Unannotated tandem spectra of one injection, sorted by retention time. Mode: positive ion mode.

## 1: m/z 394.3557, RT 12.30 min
394.3549 | 100; 336.2766 | 1; 324.2722 | 1; 323.2678 | 3; 322.2591 | 1; 313.1801 | 1; 282.2262 | 1; 135.1040 | 3; 134.0992 | 15; 106.0642 | 1; 62.9415 | 1

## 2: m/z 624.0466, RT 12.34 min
624.0462 | 3; 622.0422 | 100; 558.0273 | 4; 541.0184 | 2; 540.0171 | 13; 478.9962 | 1; 477.9978 | 7; 476.0047 | 3; 457.9890 | 1; 455.9982 | 3; 415.9824 | 3; 413.9860 | 2; 393.9771 | 4; 353.9624 | 1; 351.9656 | 1; 331.9596 | 3; 289.9476 | 2

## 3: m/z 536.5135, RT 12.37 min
518.5051 | 2; 501.4895 | 1; 500.4962 | 3; 488.4920 | 2; 282.2813 | 2; 281.2735 | 4; 280.2691 | 12; 265.2746 | 2; 264.2709 | 8; 263.2622 | 24; 262.2583 | 100; 256.2672 | 2; 251.2593 | 2; 250.2585 | 11; 237.2482 | 1; 236.2433 | 3; 109.1010 | 1; 96.0836 | 1

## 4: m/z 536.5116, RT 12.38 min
519.5116 | 1; 518.5029 | 3; 501.4895 | 2; 500.4964 | 2; 282.2832 | 4; 281.2726 | 2; 280.3185 | 3; 280.2700 | 18; 267.2780 | 1; 265.2785 | 3; 264.2739 | 13; 263.2599 | 18; 262.2582 | 100; 262.2099 | 1; 262.1175 | 1; 261.8560 | 2; 254.2495 | 2; 252.2749 | 4; 251.2605 | 2; 250.2595 | 13; 237.2466 | 3; 236.2442 | 5; 217.9255 | 1; 138.0982 | 1; 135.1197 | 2; 127.1491 | 1; 123.0826 | 1; 121.1053 | 3

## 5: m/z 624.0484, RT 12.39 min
624.0453 | 3; 622.0428 | 100; 558.0283 | 4; 541.0217 | 2; 540.0171 | 13; 478.0005 | 5; 476.0034 | 3; 457.9916 | 1; 455.9932 | 4; 415.9803 | 2; 413.9866 | 3; 393.9796 | 3; 351.9670 | 1; 333.9582 | 1; 331.9612 | 2; 289.9483 | 1

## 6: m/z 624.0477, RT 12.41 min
624.0472 | 4; 622.0441 | 100; 558.0286 | 6; 541.0226 | 3; 540.0187 | 14; 478.0017 | 6; 476.0046 | 4; 457.9948 | 2; 455.9992 | 4; 415.9834 | 3; 413.9875 | 3; 411.9901 | 1; 393.9792 | 4; 373.9714 | 1; 353.9652 | 2; 351.9676 | 2; 333.9563 | 1; 331.9611 | 2; 311.9546 | 1; 309.9558 | 1; 291.9466 | 1; 290.9308 | 1; 289.9494 | 1; 287.9544 | 1; 269.9431 | 1; 247.9374 | 1; 204.9778 | 1; 125.9959 | 1

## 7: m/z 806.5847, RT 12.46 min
806.5838 | 25; 804.6020 | 2; 749.5144 | 3; 748.5118 | 10; 747.5079 | 20; 745.4943 | 1; 625.5233 | 3; 624.5168 | 12; 623.5134 | 22; 603.5400 | 2; 602.5344 | 8; 601.5302 | 8; 525.3147 | 1; 524.3845 | 2; 524.3207 | 1; 466.2505 | 2; 465.2463 | 3; 245.2327 | 1; 185.0784 | 5; 184.0775 | 100; 164.9984 | 2; 149.1353 | 1; 147.9879 | 2; 146.9847 | 50; 135.1220 | 1; 125.0036 | 3; 123.1193 | 2; 121.1014 | 1

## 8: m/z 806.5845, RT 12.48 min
806.5810 | 26; 804.5743 | 2; 749.5118 | 1; 748.5072 | 16; 747.5107 | 17; 625.5153 | 3; 624.5155 | 11; 623.5140 | 27; 603.5278 | 2; 602.5355 | 5; 601.5325 | 8; 526.3314 | 1; 525.3768 | 2; 502.3405 | 2; 467.2634 | 2; 466.2507 | 2; 465.2469 | 3; 445.2704 | 2; 185.0811 | 11; 184.0771 | 100; 147.9885 | 2; 146.9852 | 36; 137.1411 | 1; 135.1248 | 2; 134.9351 | 2; 125.0016 | 3; 109.1022 | 1; 95.0863 | 2

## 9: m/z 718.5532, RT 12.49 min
716.5339 | 4; 579.5388 | 12; 578.5328 | 46; 577.6387 | 5; 577.5978 | 10; 577.5309 | 100; 571.5557 | 4; 339.2966 | 4; 314.2750 | 4; 313.2789 | 6; 309.3018 | 4; 308.3059 | 12; 265.2599 | 11; 258.9469 | 4; 247.2782 | 7; 240.2445 | 7; 239.2426 | 11; 234.1234 | 4; 184.0768 | 68; 177.0857 | 4; 167.1509 | 4; 149.1338 | 6; 135.1239 | 4; 121.0687 | 3; 109.1018 | 11; 96.0942 | 4; 95.0877 | 7; 60.0331 | 4

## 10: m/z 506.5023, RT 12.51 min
504.4543 | 5; 421.2356 | 7; 402.8974 | 6; 364.3100 | 6; 325.1481 | 5; 321.2850 | 5; 321.0998 | 5; 312.3059 | 5; 290.7197 | 6; 282.2892 | 5; 280.0418 | 6; 269.2711 | 9; 268.2693 | 11; 265.2745 | 10; 264.3026 | 5; 264.2729 | 21; 257.2664 | 5; 254.2465 | 6; 252.2757 | 6; 251.2609 | 19; 250.2575 | 100; 238.2546 | 24; 227.9292 | 5; 221.1206 | 5; 176.0736 | 5; 137.1326 | 6; 126.0039 | 6; 69.9435 | 5

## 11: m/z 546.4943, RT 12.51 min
546.4937 | 100; 543.3961 | 5; 543.0631 | 5; 504.3521 | 5; 456.3293 | 5; 426.2809 | 5; 420.2162 | 5; 419.2755 | 6; 419.2229 | 10; 401.3429 | 6; 392.9056 | 5; 391.9684 | 5; 337.1861 | 5; 334.8105 | 5; 308.0175 | 6; 290.2624 | 6; 262.2513 | 5; 254.1260 | 5; 246.1162 | 6; 193.0496 | 6; 184.0754 | 9; 166.0626 | 6; 161.1379 | 5; 151.1369 | 6; 133.1007 | 7; 109.1092 | 8; 91.0571 | 7; 47.0450 | 5

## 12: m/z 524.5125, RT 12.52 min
507.5016 | 1; 506.5020 | 2; 282.2863 | 3; 269.2714 | 3; 268.2682 | 14; 265.2746 | 3; 264.2728 | 10; 256.2692 | 2; 252.2656 | 3; 251.2612 | 19; 250.2580 | 100; 239.2585 | 2; 238.2577 | 13; 236.2411 | 3; 221.2310 | 1; 110.1035 | 1; 95.0854 | 1

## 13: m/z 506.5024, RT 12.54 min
503.3901 | 5; 461.3083 | 6; 428.3109 | 4; 361.2459 | 5; 279.1146 | 5; 269.2688 | 5; 268.2684 | 31; 265.2816 | 9; 264.2703 | 13; 257.2729 | 5; 252.2565 | 5; 251.2609 | 27; 250.2578 | 100; 247.1620 | 4; 239.2636 | 5; 238.2576 | 16; 237.2661 | 4; 236.2418 | 6; 207.1888 | 5; 205.8206 | 4; 200.9448 | 5; 166.0908 | 5; 149.1373 | 5; 136.9465 | 5; 135.1219 | 5; 133.1053 | 5; 123.0824 | 5; 91.0533 | 5

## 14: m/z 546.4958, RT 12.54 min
546.4946 | 100; 544.4343 | 7; 544.4028 | 7; 543.4338 | 7; 518.2830 | 7; 495.0141 | 6; 485.2797 | 7; 479.3427 | 8; 478.3683 | 6; 461.2685 | 7; 459.4303 | 10; 446.0863 | 7; 420.7545 | 8; 402.7779 | 7; 391.9804 | 6; 379.2209 | 6; 363.1901 | 7; 349.0122 | 7; 323.1549 | 9; 303.1841 | 7; 269.1006 | 7; 241.0903 | 6; 237.1498 | 6; 232.9958 | 7; 184.0728 | 6; 163.0081 | 7; 133.0872 | 7; 97.0264 | 6

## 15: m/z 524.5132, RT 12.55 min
507.5080 | 1; 506.4996 | 2; 489.4940 | 1; 488.4919 | 2; 476.4844 | 1; 282.2836 | 3; 269.2708 | 3; 268.2690 | 18; 265.2758 | 2; 264.2719 | 12; 256.2675 | 5; 254.2535 | 1; 252.2674 | 2; 251.2604 | 21; 250.2577 | 100; 239.2589 | 2; 238.2911 | 2; 238.2572 | 14; 237.2472 | 1; 236.2428 | 3; 224.2398 | 1; 121.1026 | 1

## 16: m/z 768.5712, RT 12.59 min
766.6000 | 8; 629.5557 | 5; 628.5490 | 34; 627.6375 | 4; 627.5491 | 46; 626.6816 | 3; 586.4888 | 5; 361.2821 | 5; 342.3167 | 8; 341.3134 | 29; 330.2888 | 6; 269.2333 | 5; 264.2820 | 4; 204.1814 | 5; 203.1824 | 9; 185.0799 | 12; 184.8968 | 4; 184.0773 | 100; 175.1523 | 5; 169.1047 | 3; 147.1193 | 4; 146.9824 | 5; 135.1223 | 4; 133.1080 | 3; 125.0056 | 5; 117.0726 | 5; 115.9578 | 3; 111.1173 | 5

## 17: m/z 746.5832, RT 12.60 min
743.4663 | 7; 605.5601 | 10; 604.5527 | 28; 603.6587 | 6; 603.5444 | 50; 575.5216 | 6; 482.3474 | 9; 361.3014 | 6; 334.3281 | 7; 312.3281 | 7; 311.3417 | 7; 310.3155 | 29; 273.0844 | 6; 266.2668 | 12; 265.2570 | 11; 251.1728 | 6; 249.1198 | 6; 201.1794 | 6; 186.0814 | 6; 184.0768 | 100; 181.1267 | 6; 175.0221 | 11; 166.0683 | 10; 136.0180 | 6; 121.1126 | 8; 109.1013 | 13; 104.1122 | 6; 95.0901 | 6

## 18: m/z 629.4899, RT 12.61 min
629.4864 | 100; 627.4731 | 7; 617.3220 | 7; 613.4807 | 7; 601.3118 | 7; 597.4673 | 7; 503.3694 | 7; 421.2942 | 9; 373.2435 | 15; 367.4391 | 10; 367.2413 | 8; 359.2173 | 9; 319.2265 | 11; 317.2173 | 30; 314.2892 | 7; 313.2783 | 7; 307.1924 | 8; 307.1087 | 7; 260.2410 | 8; 247.2503 | 10; 240.1013 | 7; 190.9048 | 7; 179.1818 | 7; 178.1694 | 9; 161.1032 | 8; 139.0742 | 7; 123.1159 | 9; 123.0431 | 9

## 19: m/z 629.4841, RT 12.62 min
629.4853 | 100; 627.5169 | 12; 625.2878 | 13; 585.3521 | 11; 575.5157 | 9; 504.3901 | 10; 482.3289 | 9; 457.1967 | 10; 453.7350 | 9; 428.1879 | 11; 420.2588 | 9; 419.2455 | 14; 387.3389 | 9; 375.2486 | 9; 373.2439 | 25; 342.2241 | 13; 337.2779 | 10; 320.0571 | 9; 318.2176 | 26; 317.2157 | 48; 316.2071 | 9; 314.2766 | 8; 277.1789 | 11; 250.2595 | 9; 243.1443 | 8; 233.1539 | 10; 185.8897 | 9; 158.9103 | 10

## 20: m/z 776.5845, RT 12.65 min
721.5119 | 10; 637.5608 | 7; 637.4184 | 8; 636.5618 | 7; 448.3288 | 6; 418.3219 | 7; 392.3047 | 26; 387.2964 | 18; 386.2919 | 52; 385.2875 | 100; 361.2890 | 7; 312.3441 | 9; 311.2448 | 10; 307.3112 | 13; 301.1603 | 8; 294.3251 | 10; 229.1678 | 6; 205.1284 | 6; 185.1450 | 6; 184.0802 | 24; 181.1075 | 7; 169.1119 | 7; 155.0200 | 7; 146.9861 | 12; 131.0883 | 10; 123.1203 | 6; 109.1067 | 11; 91.0623 | 7

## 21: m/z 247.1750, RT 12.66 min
245.1510 | 6; 206.1506 | 13; 191.1131 | 8; 190.0154 | 15; 186.1254 | 8; 180.9844 | 8; 166.1650 | 11; 166.1241 | 9; 165.1189 | 19; 164.0884 | 10; 149.0951 | 21; 149.0594 | 9; 148.0908 | 80; 145.1035 | 10; 145.0699 | 14; 136.0915 | 8; 131.9700 | 11; 125.0900 | 15; 124.0912 | 100; 123.0864 | 6; 109.1005 | 9; 107.0635 | 23

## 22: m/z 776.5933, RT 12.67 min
776.6005 | 8; 773.6102 | 9; 721.5018 | 11; 636.5704 | 9; 635.5648 | 9; 597.5123 | 12; 508.3011 | 11; 467.3616 | 7; 394.3245 | 12; 393.3139 | 11; 392.3112 | 45; 387.2960 | 15; 386.2940 | 53; 385.2906 | 100; 385.2235 | 7; 354.2920 | 8; 307.3072 | 9; 295.3329 | 7; 294.3259 | 8; 184.0816 | 28; 171.1227 | 8; 146.9861 | 15; 145.1049 | 11; 131.1075 | 7; 117.0749 | 11; 109.1048 | 8; 105.0763 | 12; 97.0695 | 8

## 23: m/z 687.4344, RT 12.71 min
687.4303 | 100; 685.5259 | 10; 685.4426 | 9; 669.6720 | 13; 627.5380 | 12; 604.5431 | 11; 558.9945 | 12; 531.2802 | 12; 530.3596 | 10; 517.2757 | 10; 501.3864 | 10; 489.4277 | 11; 485.0488 | 13; 480.3017 | 9; 441.8486 | 12; 328.2886 | 11; 313.2763 | 13; 242.9547 | 11; 238.1208 | 9; 237.1249 | 9; 235.2157 | 12; 235.1943 | 11; 214.8545 | 9; 198.0553 | 10; 195.1538 | 12; 173.1260 | 11; 165.0926 | 9; 163.1166 | 11

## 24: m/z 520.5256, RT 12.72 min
503.5186 | 4; 502.5165 | 4; 413.3921 | 4; 324.0960 | 4; 283.2931 | 6; 282.2894 | 16; 266.2799 | 7; 265.2807 | 24; 264.2770 | 100; 257.2891 | 4; 253.2810 | 4; 252.2759 | 18; 250.2657 | 3; 236.2538 | 3; 211.2122 | 3; 184.0792 | 3; 181.8409 | 3; 181.1634 | 3; 160.1047 | 3; 160.0745 | 3; 137.1321 | 3; 135.1237 | 3; 113.0048 | 5; 110.9854 | 3; 109.1086 | 5; 97.1060 | 3; 95.0892 | 3; 69.0298 | 4

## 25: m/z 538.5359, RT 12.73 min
521.5265 | 1; 520.5252 | 3; 490.5153 | 1; 283.2922 | 3; 282.2879 | 18; 266.2819 | 2; 265.2809 | 20; 264.2775 | 100; 256.2703 | 2; 253.2809 | 3; 252.2770 | 11; 236.2437 | 1

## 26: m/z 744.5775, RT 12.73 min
662.3990 | 5; 605.5598 | 9; 604.5557 | 46; 603.5506 | 100; 493.0545 | 7; 482.3567 | 9; 341.3116 | 6; 338.2903 | 6; 321.2859 | 6; 308.3063 | 8; 306.2890 | 9; 282.2933 | 5; 265.2620 | 13; 257.0341 | 6; 233.0627 | 6; 219.1770 | 5; 193.0964 | 5; 185.0798 | 9; 184.1076 | 7; 184.0790 | 23; 173.1578 | 6; 167.0397 | 5; 146.9866 | 6; 136.0750 | 6; 121.1069 | 6; 109.1020 | 6; 107.0922 | 6; 95.0872 | 6

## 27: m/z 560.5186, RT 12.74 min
560.5182 | 100; 558.7854 | 3; 558.5210 | 3; 558.3754 | 2; 557.5068 | 2; 555.7434 | 2; 517.4440 | 2; 490.0797 | 2; 473.3966 | 2; 469.3787 | 3; 443.2796 | 2; 411.2488 | 2; 403.3060 | 2; 400.9144 | 2; 347.6664 | 3; 333.1731 | 3; 321.1861 | 3; 278.2589 | 5; 264.2836 | 3; 262.2613 | 2; 253.2747 | 3; 231.0641 | 4; 225.8126 | 5; 149.0956 | 4; 149.0664 | 3; 145.1032 | 2; 141.9905 | 2; 95.0892 | 4

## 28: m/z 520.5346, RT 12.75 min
520.5350 | 3; 283.2954 | 4; 282.2927 | 20; 266.2896 | 2; 265.2854 | 23; 264.2810 | 100; 256.2768 | 3; 253.2826 | 4; 252.2798 | 13; 236.2455 | 2

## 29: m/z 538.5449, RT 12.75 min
520.5334 | 3; 502.5227 | 1; 283.2958 | 3; 282.2927 | 15; 266.2875 | 2; 265.2849 | 19; 264.2823 | 100; 256.2763 | 2; 253.2842 | 2; 252.2806 | 11; 236.2488 | 1

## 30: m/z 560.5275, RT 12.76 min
560.5281 | 100; 558.5159 | 2; 557.5110 | 5; 557.3703 | 2; 546.1177 | 2; 515.4584 | 2; 513.5168 | 2; 505.5212 | 2; 481.4088 | 2; 450.0083 | 2; 446.3849 | 2; 442.9938 | 2; 437.9958 | 2; 405.2990 | 2; 403.2806 | 2; 365.0103 | 2; 352.1600 | 2; 348.2690 | 2; 342.2007 | 2; 335.0424 | 2; 301.0957 | 2; 294.0151 | 2; 247.2131 | 2; 226.9587 | 2; 204.1447 | 2; 198.9943 | 2; 169.9970 | 2; 105.0073 | 2

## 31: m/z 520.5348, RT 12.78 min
520.5363 | 2; 490.5172 | 2; 283.2954 | 3; 282.2927 | 17; 266.2866 | 3; 265.2836 | 20; 264.2811 | 100; 256.2731 | 2; 254.2638 | 1; 253.2841 | 3; 252.2803 | 12; 236.2483 | 3; 135.1234 | 1; 96.0849 | 1

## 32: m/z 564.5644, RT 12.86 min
547.5492 | 3; 546.5573 | 5; 529.5494 | 2; 528.5358 | 3; 516.5363 | 3; 284.3091 | 4; 283.2949 | 4; 282.2918 | 9; 281.2832 | 5; 280.2776 | 24; 266.2870 | 3; 265.2825 | 10; 264.3252 | 2; 264.2811 | 40; 263.3266 | 3; 263.2701 | 22; 262.2665 | 100; 252.2800 | 5; 251.2663 | 6; 250.2649 | 20; 244.7261 | 2; 236.2496 | 3; 234.2355 | 2; 172.9885 | 2; 135.1241 | 2; 133.1143 | 3; 107.0751 | 2; 105.0749 | 2

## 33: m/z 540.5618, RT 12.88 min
524.5558 | 9; 523.5526 | 51; 522.6293 | 12; 522.5504 | 71; 506.5556 | 6; 504.5354 | 10; 504.4863 | 6; 503.5269 | 7; 303.3209 | 8; 302.3215 | 12; 285.3149 | 20; 284.3091 | 94; 282.2924 | 14; 267.3024 | 15; 266.2989 | 59; 265.2839 | 49; 264.2818 | 100; 257.2780 | 11; 256.2769 | 68; 254.2974 | 13; 252.2792 | 18; 249.2668 | 8; 240.2809 | 9; 212.0420 | 6; 196.2536 | 6; 181.1855 | 6; 145.9477 | 7; 109.1071 | 9

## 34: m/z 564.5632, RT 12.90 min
560.0925 | 7; 547.5649 | 8; 543.4052 | 7; 419.2445 | 7; 373.0034 | 7; 316.2064 | 9; 303.3116 | 7; 283.2945 | 12; 282.2922 | 28; 280.2763 | 20; 271.1512 | 7; 265.2833 | 28; 264.2812 | 100; 263.2701 | 22; 262.3146 | 7; 262.2665 | 58; 254.2865 | 6; 252.2825 | 19; 250.2671 | 7; 236.2510 | 21; 220.0650 | 8; 209.2004 | 8; 153.0466 | 6; 152.0547 | 6; 151.1565 | 8; 147.1219 | 7; 121.1045 | 7; 117.0705 | 7

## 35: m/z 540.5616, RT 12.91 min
540.5625 | 3; 524.5555 | 6; 523.5530 | 29; 522.5497 | 68; 505.5452 | 5; 504.5382 | 5; 303.3213 | 3; 302.3216 | 11; 286.3265 | 2; 285.3102 | 13; 284.3090 | 100; 282.2941 | 3; 280.2760 | 2; 267.3015 | 12; 266.2974 | 36; 265.2849 | 3; 264.2817 | 15; 257.2796 | 9; 256.2762 | 47; 255.3078 | 2; 254.2983 | 15; 253.2824 | 2; 252.2846 | 2; 249.2711 | 2; 137.1370 | 4; 109.1060 | 3; 97.1072 | 3; 95.0920 | 4

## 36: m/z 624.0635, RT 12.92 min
624.0648 | 3; 622.0613 | 100; 558.0443 | 5; 541.0374 | 2; 540.0320 | 14; 478.0128 | 5; 476.0177 | 5; 458.0050 | 1; 456.0116 | 2; 415.9926 | 2; 413.9993 | 2; 393.9901 | 4; 373.9804 | 1; 353.9725 | 1; 351.9784 | 1; 331.9697 | 2; 329.9734 | 1; 309.9649 | 1; 289.9579 | 1; 206.9780 | 1

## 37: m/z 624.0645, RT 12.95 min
624.0655 | 3; 622.0604 | 100; 558.0444 | 5; 541.0362 | 2; 540.0317 | 13; 479.0106 | 1; 478.0124 | 6; 476.0168 | 2; 458.0054 | 1; 456.0103 | 3; 415.9936 | 2; 413.9951 | 2; 393.9893 | 4; 353.9714 | 1; 351.9788 | 1; 333.9660 | 1; 331.9702 | 2; 329.9709 | 1; 292.9345 | 1; 290.9414 | 1; 289.9574 | 1

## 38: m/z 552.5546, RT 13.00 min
550.6500 | 3; 534.5474 | 7; 517.5418 | 2; 516.5330 | 2; 505.5343 | 2; 296.3088 | 2; 283.2929 | 9; 282.2887 | 12; 279.3367 | 2; 279.2897 | 3; 278.2946 | 9; 270.2905 | 5; 268.2740 | 7; 265.2802 | 28; 264.2794 | 100; 253.2825 | 3; 252.2778 | 15; 251.2643 | 6; 250.2624 | 31; 248.2441 | 2; 247.2510 | 2; 238.2659 | 3; 236.2461 | 7; 186.1776 | 2; 173.9731 | 2; 149.1206 | 2; 121.1035 | 4; 95.0888 | 2

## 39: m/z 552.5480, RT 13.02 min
534.5311 | 5; 455.2248 | 3; 387.1923 | 4; 283.2858 | 6; 282.2849 | 27; 279.2998 | 7; 278.2918 | 8; 270.2790 | 5; 268.2695 | 9; 266.2860 | 5; 265.2769 | 20; 264.2744 | 100; 263.9426 | 4; 253.2761 | 3; 252.2737 | 21; 251.2608 | 19; 250.2591 | 40; 247.2485 | 4; 239.1021 | 4; 238.2593 | 7; 236.2464 | 10; 221.9268 | 5; 197.0903 | 3; 180.0508 | 3; 179.0786 | 3; 149.1367 | 3; 120.8790 | 4; 95.0866 | 4

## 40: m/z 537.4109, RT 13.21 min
537.4090 | 100; 535.4323 | 17; 535.3376 | 22; 520.5176 | 12; 495.3336 | 9; 494.4403 | 10; 471.8097 | 21; 449.2264 | 13; 409.3555 | 10; 409.1946 | 10; 363.7932 | 9; 334.2144 | 10; 327.8133 | 9; 309.1104 | 9; 282.2860 | 8; 273.7966 | 10; 270.0598 | 10; 264.8359 | 12; 264.2803 | 17; 264.0956 | 8; 262.8663 | 14; 252.2754 | 14; 233.8092 | 9; 223.1080 | 8; 215.1605 | 11; 177.1243 | 11; 140.0475 | 11; 114.1422 | 11

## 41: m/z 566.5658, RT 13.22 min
563.4066 | 1; 563.3622 | 1; 549.5563 | 2; 548.5513 | 3; 530.5372 | 4; 329.1174 | 1; 310.3208 | 1; 292.3082 | 2; 285.3074 | 2; 284.3016 | 4; 283.2903 | 3; 282.2873 | 18; 266.9227 | 2; 266.2822 | 5; 265.2810 | 20; 264.2766 | 100; 256.2628 | 1; 254.2578 | 5; 253.2789 | 4; 252.2755 | 12; 237.2480 | 3; 236.2448 | 21; 224.2440 | 2; 211.2110 | 3; 149.1375 | 3; 121.1048 | 2; 109.1077 | 3; 107.0882 | 2

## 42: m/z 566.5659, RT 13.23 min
563.3916 | 2; 548.5880 | 5; 548.5549 | 5; 530.5474 | 5; 526.2067 | 2; 399.0453 | 2; 336.9931 | 2; 303.2464 | 2; 287.1080 | 2; 284.3007 | 2; 283.2923 | 7; 282.3427 | 2; 282.2881 | 11; 267.0342 | 3; 266.2806 | 4; 265.2796 | 24; 264.7265 | 2; 264.2768 | 100; 264.1378 | 2; 254.2549 | 9; 253.2794 | 2; 252.2772 | 17; 247.2542 | 2; 237.2484 | 3; 236.2447 | 34; 224.2428 | 8; 208.1623 | 2; 188.0498 | 2

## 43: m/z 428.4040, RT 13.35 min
428.4046 | 100; 425.0086 | 4; 413.3848 | 4; 373.2164 | 5; 354.2850 | 5; 327.2396 | 4; 325.2182 | 3; 325.1931 | 4; 318.3968 | 4; 315.2090 | 5; 312.3007 | 4; 311.2232 | 4; 301.1643 | 4; 301.0505 | 5; 293.2195 | 4; 279.1459 | 4; 256.0766 | 5; 237.1262 | 6; 235.1346 | 4; 233.0847 | 4; 232.0783 | 5; 203.1917 | 4; 203.0218 | 4; 185.1427 | 4; 173.1374 | 4; 158.9669 | 12; 135.0848 | 3; 126.8979 | 4

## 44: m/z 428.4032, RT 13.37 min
428.4004 | 100; 426.4319 | 8; 426.3949 | 5; 426.3128 | 5; 425.9107 | 7; 412.3596 | 10; 398.3564 | 10; 393.3380 | 10; 389.3820 | 8; 384.3152 | 8; 356.2633 | 10; 354.1766 | 8; 345.2072 | 6; 327.2377 | 5; 315.2055 | 7; 294.9416 | 9; 272.1856 | 9; 253.1174 | 9; 251.1321 | 6; 245.1951 | 7; 206.8949 | 7; 199.0311 | 9; 184.9913 | 7; 176.9852 | 7; 170.9993 | 5; 165.0935 | 7; 162.1314 | 9

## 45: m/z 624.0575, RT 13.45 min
624.0549 | 4; 622.0515 | 100; 558.0374 | 5; 541.0256 | 2; 540.0267 | 13; 478.0049 | 5; 476.0103 | 3; 457.9996 | 1; 456.0056 | 2; 415.9862 | 4; 413.9906 | 3; 393.9848 | 3; 371.9800 | 1; 351.9706 | 2; 333.9665 | 2; 331.9641 | 3; 329.9715 | 1; 291.9499 | 1; 289.9521 | 2; 287.9594 | 1; 269.9482 | 2; 206.9766 | 1

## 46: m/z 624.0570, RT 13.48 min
624.0524 | 4; 622.0535 | 100; 558.0350 | 6; 541.0267 | 2; 540.0250 | 12; 478.0072 | 7; 476.0127 | 5; 457.9988 | 3; 456.0036 | 4; 415.9866 | 4; 413.9915 | 5; 411.9950 | 2; 394.9809 | 2; 393.9858 | 6; 391.9845 | 2; 373.9776 | 2; 354.9692 | 1; 353.9689 | 1; 351.9723 | 3; 349.9795 | 2; 336.9615 | 2; 333.9662 | 2; 331.9644 | 2; 329.9722 | 2; 311.9604 | 2; 289.9549 | 3; 274.9406 | 2; 247.9463 | 2

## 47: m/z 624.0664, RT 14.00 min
624.0701 | 3; 622.4415 | 2; 622.1544 | 3; 622.0615 | 100; 621.6446 | 2; 558.0470 | 5; 541.0346 | 4; 540.0321 | 17; 479.0140 | 2; 478.0134 | 8; 476.0138 | 5; 458.0097 | 3; 456.0101 | 6; 415.9938 | 2; 415.0047 | 2; 413.9985 | 4; 393.9920 | 4; 352.9608 | 2; 333.9637 | 3; 331.9707 | 3; 329.9774 | 3; 311.9656 | 3; 309.9643 | 2; 292.9393 | 2; 289.9557 | 3; 269.9543 | 3; 191.9665 | 2; 125.9992 | 2

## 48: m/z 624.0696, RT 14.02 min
622.2986 | 2; 622.0605 | 100; 621.4894 | 3; 558.0472 | 4; 541.0413 | 3; 540.0331 | 18; 479.0171 | 4; 478.0119 | 5; 476.0401 | 2; 476.0111 | 5; 456.0057 | 4; 415.9922 | 5; 414.8845 | 2; 413.9953 | 4; 393.9856 | 5; 391.9948 | 2; 371.9898 | 2; 353.9764 | 5; 351.9815 | 3; 333.9635 | 2; 331.9725 | 5; 290.9446 | 3; 287.9651 | 5; 284.0302 | 2; 254.9380 | 3; 253.9917 | 2; 214.0962 | 2; 168.0334 | 2

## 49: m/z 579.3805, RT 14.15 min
579.3776 | 100; 577.4575 | 16; 577.2998 | 10; 536.2837 | 9; 523.8267 | 9; 511.3228 | 11; 444.1969 | 8; 443.3469 | 13; 403.0744 | 10; 387.2261 | 10; 374.2490 | 9; 357.2264 | 10; 343.2323 | 8; 341.2208 | 10; 341.0813 | 10; 328.2453 | 12; 327.2413 | 8; 317.2148 | 16; 315.2106 | 11; 309.0823 | 11; 294.9440 | 8; 277.1513 | 12; 276.2751 | 9; 265.1653 | 9; 214.0890 | 13; 158.9805 | 10; 125.0282 | 14; 119.0143 | 12

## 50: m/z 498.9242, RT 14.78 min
497.2816 | 11; 496.5039 | 11; 440.2558 | 9; 436.2236 | 12; 431.2516 | 10; 362.9534 | 10; 303.0672 | 9; 299.1419 | 11; 296.1138 | 12; 295.1329 | 8; 294.9540 | 12; 287.0109 | 14; 285.0308 | 9; 256.9352 | 11; 246.1973 | 10; 228.9385 | 11; 226.9613 | 19; 226.8560 | 9; 217.0308 | 11; 213.0548 | 12; 208.1279 | 14; 200.0323 | 11; 168.0039 | 9; 163.0807 | 10; 163.0427 | 12; 162.0644 | 13; 159.9708 | 11; 158.9701 | 100

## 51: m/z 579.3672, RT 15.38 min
579.3672 | 100; 577.4682 | 7; 577.4193 | 7; 511.1089 | 9; 445.2096 | 7; 444.1617 | 12; 442.1615 | 8; 441.3004 | 8; 409.1581 | 10; 373.1410 | 8; 355.2299 | 9; 327.2411 | 25; 311.0353 | 12; 308.8237 | 7; 295.1558 | 10; 290.0724 | 9; 287.1480 | 9; 271.1550 | 7; 262.8145 | 8; 255.0676 | 8; 233.0771 | 11; 227.0891 | 8; 214.9038 | 7; 202.0586 | 8; 174.9352 | 12; 159.9634 | 9; 158.9657 | 11; 90.9803 | 10

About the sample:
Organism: Homo sapiens
MS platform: maXis
Sample: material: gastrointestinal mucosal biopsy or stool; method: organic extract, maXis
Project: Human dataset
MassIVE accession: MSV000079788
